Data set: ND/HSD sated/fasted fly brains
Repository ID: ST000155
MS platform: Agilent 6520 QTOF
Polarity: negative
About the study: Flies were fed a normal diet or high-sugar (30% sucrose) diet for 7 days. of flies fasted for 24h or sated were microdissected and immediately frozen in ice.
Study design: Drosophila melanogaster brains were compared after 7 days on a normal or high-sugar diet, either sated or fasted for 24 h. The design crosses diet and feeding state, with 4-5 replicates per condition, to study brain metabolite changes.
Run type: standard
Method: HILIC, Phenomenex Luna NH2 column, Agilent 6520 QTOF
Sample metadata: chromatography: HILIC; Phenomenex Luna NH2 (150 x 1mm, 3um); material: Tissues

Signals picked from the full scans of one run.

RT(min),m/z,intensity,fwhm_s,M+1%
21.15,572.909,4.8e2,10,-
21.17,456.827,9.0e2,11,-
21.17,208.070,8.4e2,24,-
21.17,353.857,7.8e2,38,-
21.17,285.046,6.7e2,15,-
21.17,348.863,6.6e2,11,-
21.17,491.801,6.2e2,20,-
21.18,330.903,9.5e2,55,-
21.20,414.871,1.2e3,10,-
21.20,116.962,1.0e3,22,-
21.20,287.911,9.4e2,39,-
21.20,365.886,5.0e2,8,-
21.22,350.858,5.5e2,6,-
21.23,171.138,6.2e2,20,-
21.23,552.818,6.0e2,14,-
21.25,116.927,5.9e2,35,-
21.25,134.972,5.3e2,7,-
21.27,196.905,1.2e3,54,-
21.27,958.966,5.0e2,17,-
21.30,253.023,6.7e2,27,-
21.32,186.973,1.2e3,9,-
21.32,270.929,7.1e2,7,-
21.32,193.057,6.6e2,5,-
21.33,141.016,5.0e2,13,-
21.37,260.917,6.3e2,12,-
21.37,115.077,5.8e2,33,-
21.38,1000.930,1.0e3,11,-
21.38,208.070,8.9e2,41,-
21.38,152.930,7.2e2,14,-
21.38,168.964,6.8e2,11,-
21.40,133.013,6.2e2,9,-
21.40,518.843,4.8e2,8,-
21.42,137.026,9.8e2,21,-
21.42,353.859,8.5e2,20,-
21.42,533.812,6.0e2,30,-
21.42,578.816,5.6e2,28,-
21.43,297.000,9.2e2,5,-
21.43,352.995,7.8e2,13,-
21.43,248.041,6.7e2,11,-
21.43,285.047,5.6e2,12,-
21.43,235.921,4.9e2,10,-
21.45,150.937,1.2e3,29,-
21.45,552.809,8.0e2,19,-
21.45,177.040,7.1e2,24,-
21.45,195.903,5.3e2,13,-
21.47,968.001,9.1e2,100,-
21.47,248.972,9.0e2,47,-
21.47,252.925,6.9e2,16,-
21.47,997.013,5.7e2,98,-
21.47,175.953,5.2e2,17,-
21.47,330.849,4.9e2,15,-
21.50,350.856,8.5e2,12,-
21.50,612.790,4.8e2,19,-
21.52,353.854,1.0e3,21,-
21.52,233.061,7.4e2,11,-
21.52,413.825,7.3e2,41,-
21.52,415.874,7.0e2,17,-
21.53,289.907,5.1e2,17,-
21.53,450.832,4.8e2,17,-
21.55,270.933,1.0e3,9,-
21.55,628.743,6.2e2,47,-
21.55,306.077,5.9e2,40,-
21.57,329.032,9.0e2,9,-
21.57,123.035,8.2e2,31,-
21.57,285.099,7.5e2,19,-
21.57,252.929,6.4e2,7,-
21.58,416.870,5.2e2,35,-
21.60,176.044,1.1e3,33,-
21.60,152.932,1.0e3,14,-
21.60,137.935,1.0e3,7,-
21.60,174.057,7.5e2,26,-
21.60,295.888,6.9e2,23,-
21.62,390.864,8.4e2,36,-
21.62,440.875,5.8e2,34,-
21.62,313.895,5.2e2,19,-
21.63,255.233,1.2e3,102,-
21.63,138.935,8.4e2,35,-
21.65,285.048,7.2e2,12,-
21.65,1031.980,5.4e2,25,-
21.65,807.990,5.2e2,58,-
21.67,293.995,7.8e2,7,-
21.67,764.052,6.5e2,8,-
21.67,706.987,4.7e2,8,-
21.68,502.926,7.5e2,13,-
21.68,85.029,6.3e2,15,-
21.70,275.881,5.5e2,20,-
21.72,372.972,1.2e3,13,-
21.72,329.028,7.2e2,28,-
21.72,115.077,7.1e2,28,-
21.72,177.043,6.6e2,14,-
21.72,285.095,6.0e2,9,-
21.73,312.974,8.6e2,7,-
21.73,143.108,7.6e2,43,-
21.75,116.964,1.1e3,8,-
21.75,212.912,9.7e2,13,-
21.75,248.976,8.8e2,10,-
21.75,137.027,4.7e2,5,-
21.77,508.950,1.2e3,8,-
21.77,179.031,1.2e3,6,-
21.77,150.938,1.1e3,21,-
